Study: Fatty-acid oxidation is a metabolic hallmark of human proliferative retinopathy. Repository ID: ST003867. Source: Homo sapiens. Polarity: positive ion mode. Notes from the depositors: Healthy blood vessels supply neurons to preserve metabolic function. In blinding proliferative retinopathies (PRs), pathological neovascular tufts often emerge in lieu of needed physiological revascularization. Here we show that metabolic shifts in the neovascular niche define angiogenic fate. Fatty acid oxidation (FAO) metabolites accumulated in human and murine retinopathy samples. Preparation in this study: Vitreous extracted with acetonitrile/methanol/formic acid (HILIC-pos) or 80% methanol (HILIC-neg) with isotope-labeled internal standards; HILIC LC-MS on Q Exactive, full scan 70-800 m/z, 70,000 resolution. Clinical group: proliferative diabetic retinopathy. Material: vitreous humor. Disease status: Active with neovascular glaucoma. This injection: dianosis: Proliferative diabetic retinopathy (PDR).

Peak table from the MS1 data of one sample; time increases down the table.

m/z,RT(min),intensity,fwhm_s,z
473.173,5.76,8.7e5,8,1
453.167,5.76,5.1e5,8,1
435.157,5.76,2.9e5,8,1
320.204,5.76,1.5e5,13,1
386.399,5.76,1.1e5,4,-
304.300,5.77,6.5e5,5,1
244.079,5.77,4.1e5,6,-
470.259,5.77,1.2e5,3,1
126.091,5.78,6.2e5,5,1
262.180,5.79,3.5e5,7,1
125.107,5.79,2.9e5,5,-
535.400,5.79,1.7e5,5,2
112.050,5.80,6.0e5,4,-
143.118,5.80,1.6e5,5,-
258.108,5.80,1.2e5,4,-
173.081,5.80,1.1e5,6,-
296.169,5.82,1.2e5,4,-
99.013,5.82,1.1e5,3,-
262.038,5.82,1.0e5,6,-
368.425,5.82,1.6e6,4,1
143.959,5.83,4.6e5,4,-
182.982,5.83,1.1e5,4,-
286.310,5.84,1.9e5,3,-
182.048,5.86,4.9e5,4,-
228.268,5.86,4.1e5,3,1
571.429,5.86,2.8e5,4,2
358.368,5.86,2.5e5,4,1
125.986,5.86,2.1e5,36,-
214.092,5.87,3.0e5,4,-
340.394,5.87,2.9e5,4,1
202.216,5.87,2.1e5,3,-
256.263,5.87,1.4e5,5,-
188.054,5.87,1.3e5,4,-
356.352,5.88,1.9e5,4,1
527.849,5.89,1.3e5,3,-
486.823,5.89,1.2e5,6,-
504.833,5.89,1.0e5,3,-
184.985,5.89,9.3e5,3,-
287.889,5.89,3.3e5,3,-
110.522,5.89,2.9e5,2,-
111.020,5.89,2.8e5,3,-
184.064,5.89,2.8e5,5,-
318.886,5.89,1.8e5,3,-
97.514,5.89,1.6e5,2,-
99.512,5.89,1.5e5,2,-
328.892,5.89,1.5e5,3,-
170.092,5.89,1.0e5,4,-
300.290,5.89,9.9e4,7,-
186.221,5.90,4.3e5,17,1
244.206,5.90,9.3e4,4,-
358.228,5.91,6.8e5,3,1
372.243,5.91,6.5e5,3,1
242.284,5.91,3.3e5,5,1
344.212,5.91,2.1e5,4,1
330.336,5.91,1.8e5,4,1
312.362,5.92,5.5e5,4,1
233.190,5.92,3.4e5,4,-
430.389,5.92,3.1e5,4,1
557.413,5.92,1.6e5,8,2
272.258,5.93,2.1e5,4,-
244.093,5.94,1.6e6,3,1
266.075,5.94,1.3e6,4,1
114.091,5.94,7.8e5,8,-
365.105,5.94,4.8e5,7,1
487.178,5.94,3.8e5,3,1
245.186,5.94,2.9e5,5,1
89.034,5.94,1.2e5,4,-
173.081,5.94,9.2e4,8,-
252.243,5.95,1.8e5,4,-
428.373,5.95,1.1e5,4,-
400.378,5.95,9.3e4,3,-
124.087,5.96,8.8e5,13,-
415.211,5.96,1.9e5,2,-
318.887,5.96,1.9e5,3,-
328.892,5.96,1.3e5,4,-
388.254,5.96,8.2e5,5,1
494.812,5.96,2.9e5,6,-
143.959,5.96,2.5e5,2,-
471.796,5.96,1.6e5,6,-
174.957,5.96,1.6e5,7,-
288.290,5.96,1.5e5,17,-
371.227,5.96,1.5e5,5,-
453.785,5.96,1.4e5,6,-
340.259,5.96,1.1e5,4,-
402.358,5.97,3.6e5,3,1
160.097,5.97,1.6e5,8,-
212.118,5.97,9.5e4,4,-
284.331,5.98,4.1e5,4,1
209.201,5.98,1.4e5,4,-
99.512,5.98,9.9e4,6,-
118.065,5.99,9.8e5,3,-
231.170,5.99,6.7e5,4,1
249.970,5.99,9.3e4,15,-
593.442,6.00,2.3e5,4,2
277.089,6.01,6.3e5,3,1
87.055,6.01,5.6e5,6,-
130.061,6.01,3.0e5,3,-
126.022,6.02,2.1e5,3,-
290.269,6.02,2.0e5,5,-
490.817,6.02,1.8e5,6,-
